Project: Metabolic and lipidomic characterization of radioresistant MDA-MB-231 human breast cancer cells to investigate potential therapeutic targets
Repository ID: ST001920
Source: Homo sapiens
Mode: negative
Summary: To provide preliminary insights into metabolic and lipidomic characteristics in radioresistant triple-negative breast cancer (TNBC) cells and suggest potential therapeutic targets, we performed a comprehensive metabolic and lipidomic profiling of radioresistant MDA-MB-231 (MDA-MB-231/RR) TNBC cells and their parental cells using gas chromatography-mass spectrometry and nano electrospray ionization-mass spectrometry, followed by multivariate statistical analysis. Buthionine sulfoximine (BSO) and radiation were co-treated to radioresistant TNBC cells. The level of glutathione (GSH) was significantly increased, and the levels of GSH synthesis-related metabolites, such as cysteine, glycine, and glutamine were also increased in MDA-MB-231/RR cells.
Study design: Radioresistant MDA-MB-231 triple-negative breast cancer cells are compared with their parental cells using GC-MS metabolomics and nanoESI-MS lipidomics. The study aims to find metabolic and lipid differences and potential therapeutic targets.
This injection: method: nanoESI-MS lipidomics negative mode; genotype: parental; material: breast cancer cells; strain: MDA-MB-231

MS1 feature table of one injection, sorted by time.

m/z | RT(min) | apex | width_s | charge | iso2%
766.7 | 0.21 | 2.4e3 | 2 | - | -
595.1 | 0.21 | 6.1e3 | 6 | - | -
748.6 | 0.21 | 5.2e3 | 7 | - | -
568.2 | 0.21 | 5.1e3 | 7 | - | -
614.0 | 0.21 | 4.0e3 | 11 | - | -
1066.6 | 0.21 | 3.8e3 | 6 | - | -
834.4 | 0.21 | 3.7e3 | 14 | - | -
837.6 | 0.21 | 3.3e3 | 3 | - | -
616.2 | 0.21 | 5.5e3 | 2 | 1 | -
718.6 | 0.21 | 5.4e3 | 6 | - | -
612.0 | 0.21 | 5.2e3 | 8 | - | -
612.5 | 0.21 | 4.4e3 | 1 | - | -
748.7 | 0.21 | 4.1e3 | 2 | - | -
831.4 | 0.21 | 3.3e3 | 13 | - | -
592.5 | 0.21 | 3.2e3 | 3 | - | -
820.5 | 0.21 | 3.0e3 | 4 | - | -
633.9 | 0.21 | 2.6e3 | 7 | - | -
775.8 | 0.21 | 2.5e3 | 1 | - | -
606.0 | 0.21 | 2.5e3 | 7 | - | -
764.5 | 0.21 | 2.4e3 | 9 | 1 | -
807.9 | 0.22 | 5.8e3 | 1 | - | -
510.8 | 0.22 | 5.1e3 | 2 | - | -
588.2 | 0.22 | 4.9e3 | 3 | - | -
511.4 | 0.22 | 4.3e3 | 1 | - | -
806.5 | 0.22 | 3.5e3 | 8 | - | -
1064.9 | 0.22 | 3.1e3 | 1 | - | -
838.5 | 0.22 | 2.9e3 | 2 | - | -
716.6 | 0.22 | 2.6e3 | 2 | - | -
622.9 | 0.22 | 2.6e3 | 5 | - | -
575.9 | 0.22 | 3.6e3 | 3 | - | -
1036.6 | 0.22 | 2.8e3 | 2 | - | -
578.9 | 0.22 | 2.6e3 | 5 | - | -
598.1 | 0.22 | 2.6e3 | 3 | - | -
557.0 | 0.22 | 6.1e3 | 12 | - | -
761.6 | 0.22 | 5.8e3 | 2 | - | -
818.4 | 0.22 | 5.4e3 | 4 | - | -
594.8 | 0.22 | 4.1e3 | 2 | - | -
889.5 | 0.22 | 3.4e3 | 3 | - | -
579.8 | 0.22 | 2.9e3 | 6 | - | -
790.4 | 0.22 | 5.6e3 | 8 | - | -
775.6 | 0.22 | 4.1e3 | 5 | - | -
1040.5 | 0.22 | 3.8e3 | 9 | - | -
540.2 | 0.22 | 3.7e3 | 7 | - | -
507.2 | 0.22 | 2.9e3 | 7 | - | -
804.5 | 0.22 | 2.8e3 | 5 | - | -
569.2 | 0.22 | 2.8e3 | 7 | - | -
862.7 | 0.22 | 2.6e3 | 4 | - | -
1038.1 | 0.22 | 2.5e3 | 11 | - | -
773.4 | 0.22 | 2.4e3 | 8 | - | -
787.8 | 0.23 | 6.3e3 | 2 | - | -
534.4 | 0.23 | 5.3e3 | 1 | - | -
595.8 | 0.23 | 4.2e3 | 1 | - | -
622.1 | 0.23 | 2.9e3 | 11 | - | -
759.6 | 0.23 | 5.7e3 | 3 | - | -
537.9 | 0.23 | 5.3e3 | 3 | - | -
889.6 | 0.23 | 3.5e3 | 3 | - | -
632.7 | 0.23 | 3.2e3 | 15 | - | -
611.0 | 0.23 | 6.3e3 | 12 | - | -
886.6 | 0.23 | 6.0e3 | 2 | - | -
808.2 | 0.23 | 5.6e3 | 4 | - | -
606.5 | 0.23 | 4.0e3 | 1 | - | -
774.5 | 0.23 | 3.1e3 | 5 | - | -
609.8 | 0.23 | 5.6e3 | 6 | - | -
863.8 | 0.23 | 4.9e3 | 1 | - | -
784.2 | 0.23 | 4.3e3 | 4 | - | -
719.6 | 0.23 | 3.7e3 | 7 | - | -
1065.9 | 0.23 | 6.6e3 | 1 | - | -
757.4 | 0.23 | 2.7e3 | 2 | - | -
558.5 | 0.24 | 6.1e3 | 4 | - | -
616.0 | 0.24 | 5.6e3 | 7 | - | -
1064.3 | 0.24 | 2.8e3 | 4 | - | -
622.3 | 0.24 | 2.4e3 | 3 | - | -
861.6 | 0.24 | 4.7e3 | 5 | - | -
807.0 | 0.24 | 3.8e3 | 1 | - | -
749.5 | 0.24 | 2.7e3 | 4 | - | -
857.6 | 0.24 | 2.7e3 | 3 | - | -
637.1 | 0.24 | 2.6e3 | 7 | - | -
811.2 | 0.24 | 2.5e3 | 13 | - | -
596.2 | 0.24 | 5.5e3 | 10 | - | -
583.5 | 0.24 | 5.4e3 | 2 | - | -
886.6 | 0.24 | 5.3e3 | 4 | - | -
568.1 | 0.24 | 4.7e3 | 4 | - | -
597.1 | 0.24 | 3.5e3 | 8 | - | -
606.0 | 0.24 | 3.3e3 | 5 | - | -
614.4 | 0.24 | 3.0e3 | 2 | - | -
812.4 | 0.24 | 2.9e3 | 9 | - | -
750.6 | 0.24 | 2.8e3 | 6 | - | -
745.6 | 0.24 | 2.7e3 | 6 | - | -
606.1 | 0.24 | 2.6e3 | 7 | - | -
865.7 | 0.24 | 2.4e3 | 2 | - | -
565.8 | 0.24 | 6.7e3 | 4 | - | -
587.9 | 0.24 | 5.9e3 | 7 | - | -
818.5 | 0.24 | 5.4e3 | 6 | - | -
592.2 | 0.24 | 4.6e3 | 11 | - | -
512.1 | 0.24 | 3.4e3 | 4 | - | -
749.6 | 0.24 | 2.9e3 | 6 | - | -
1037.8 | 0.24 | 2.8e3 | 5 | - | -
581.7 | 0.24 | 2.5e3 | 3 | - | -
1042.4 | 0.24 | 2.4e3 | 9 | - | -
787.6 | 0.24 | 6.4e3 | 3 | - | -
